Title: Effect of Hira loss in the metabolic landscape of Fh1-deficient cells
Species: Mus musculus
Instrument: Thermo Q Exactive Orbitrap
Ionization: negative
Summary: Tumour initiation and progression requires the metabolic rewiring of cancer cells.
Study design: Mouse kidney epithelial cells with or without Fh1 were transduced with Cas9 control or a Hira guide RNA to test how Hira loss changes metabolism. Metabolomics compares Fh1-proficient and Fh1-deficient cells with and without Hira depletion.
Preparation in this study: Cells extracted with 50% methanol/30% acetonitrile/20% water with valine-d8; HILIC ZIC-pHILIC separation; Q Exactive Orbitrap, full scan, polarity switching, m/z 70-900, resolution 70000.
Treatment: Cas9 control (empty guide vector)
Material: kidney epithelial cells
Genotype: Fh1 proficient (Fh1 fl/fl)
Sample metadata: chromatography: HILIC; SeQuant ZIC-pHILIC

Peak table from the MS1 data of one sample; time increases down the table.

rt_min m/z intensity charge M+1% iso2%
7.83 324.099 4.3e5 - - -
7.83 80.965 3.0e5 - - -
7.83 178.844 2.5e5 - - -
7.83 135.045 2.0e5 - - -
7.83 317.110 1.5e5 - - -
7.83 603.249 9.3e4 - - -
7.83 191.057 8.7e4 - - -
7.83 241.095 8.5e4 - - -
7.85 181.029 4.5e5 - - -
7.85 393.082 2.5e5 - - -
7.85 259.131 1.3e5 - - -
7.85 370.117 1.1e5 - - -
7.85 363.152 1.0e5 - - -
7.85 151.052 9.9e4 - - -
7.87 260.998 8.0e5 1 7 -
7.87 125.901 2.1e5 - - -
7.87 419.205 1.7e5 - - -
7.87 171.020 9.0e4 - - -
7.89 116.929 2.6e5 - - -
7.89 420.189 1.5e5 - - -
7.89 209.067 1.0e5 - - -
7.89 280.998 9.6e4 - - -
7.91 244.068 5.2e5 - - -
7.91 399.132 3.5e5 1 18 -
7.93 173.093 8.5e5 - - -
7.93 133.087 1.1e5 - - -
7.93 398.136 9.3e4 - - -
7.93 168.059 9.1e4 - - -
7.95 164.039 2.7e5 - - -
7.95 346.118 2.6e5 - - -
7.95 355.173 2.1e5 - - -
7.95 196.075 1.4e5 - - -
7.97 335.050 4.1e5 - - -
7.99 122.033 1.0e5 - - -
7.99 205.072 9.1e4 - - -
8.01 98.967 1.1e6 - - -
8.01 129.092 1.0e6 - - -
8.01 223.029 1.1e5 - - -
8.03 351.178 5.7e5 1 17 -
8.03 161.057 2.4e5 - - -
8.03 232.925 1.2e5 - - -
8.03 321.087 9.3e4 - - -
8.05 363.024 6.1e5 - - -
8.05 377.143 2.9e5 - - -
8.05 206.047 2.2e5 - - -
8.05 194.906 1.8e5 - - -
8.05 441.001 1.3e5 - - -
8.05 300.131 1.3e5 - - -
8.05 272.063 1.0e5 - - -
8.05 235.954 9.0e4 - - -
8.05 286.913 9.0e4 - - -
8.07 310.115 1.6e5 - - -
8.07 199.134 9.2e4 - - -
8.09 172.958 8.6e5 - - -
8.09 125.900 2.3e5 - - -
8.09 381.204 1.9e5 - - -
8.09 154.948 1.6e5 - - -
8.10 248.974 6.3e5 - - -
8.10 224.791 1.6e5 - - -
8.10 198.955 8.7e4 - - -
8.10 173.958 8.6e4 - - -
8.12 202.073 4.2e5 - - -
8.12 222.792 2.2e5 - - -
8.12 343.064 1.2e5 - - -
8.12 266.741 1.0e5 - - -
8.14 166.047 9.5e4 - - -
8.14 364.024 8.8e4 - - -
8.16 220.793 1.7e5 - - -
8.16 268.740 9.2e4 - - -
8.18 130.088 9.2e5 - - -
8.18 71.014 6.4e5 - - -
8.18 362.027 1.6e5 - - -
8.18 166.062 1.2e5 - - -
8.18 93.009 8.9e4 - - -
8.18 429.143 8.6e4 - - -
8.20 85.029 4.8e5 - - -
8.20 94.038 9.2e4 - - -
8.20 95.025 8.3e4 - - -
8.22 397.117 9.9e4 - - -
8.24 123.057 1.3e5 - - -
8.24 196.098 1.0e5 - - -
8.26 80.917 3.5e5 - - -
8.26 202.084 1.7e5 - - -
8.26 353.090 1.0e5 - - -
8.26 192.052 9.0e4 - - -
8.28 311.114 2.2e5 - - -
8.28 110.976 1.2e5 - - -
8.30 258.983 1.1e6 1 10 104
8.30 103.999 8.6e5 - - -
8.30 168.050 6.5e5 - - -
8.30 85.029 6.0e5 - - -
8.30 141.092 1.4e5 - - -
8.30 215.043 1.4e5 - - -
8.30 78.958 1.3e5 - - -
8.30 79.956 1.2e5 - - -
8.30 117.056 1.1e5 - - -
8.30 137.987 1.1e5 - - -
8.30 164.083 8.5e4 - - -
8.32 95.976 1.8e5 - - -
8.32 275.055 1.7e5 - - -
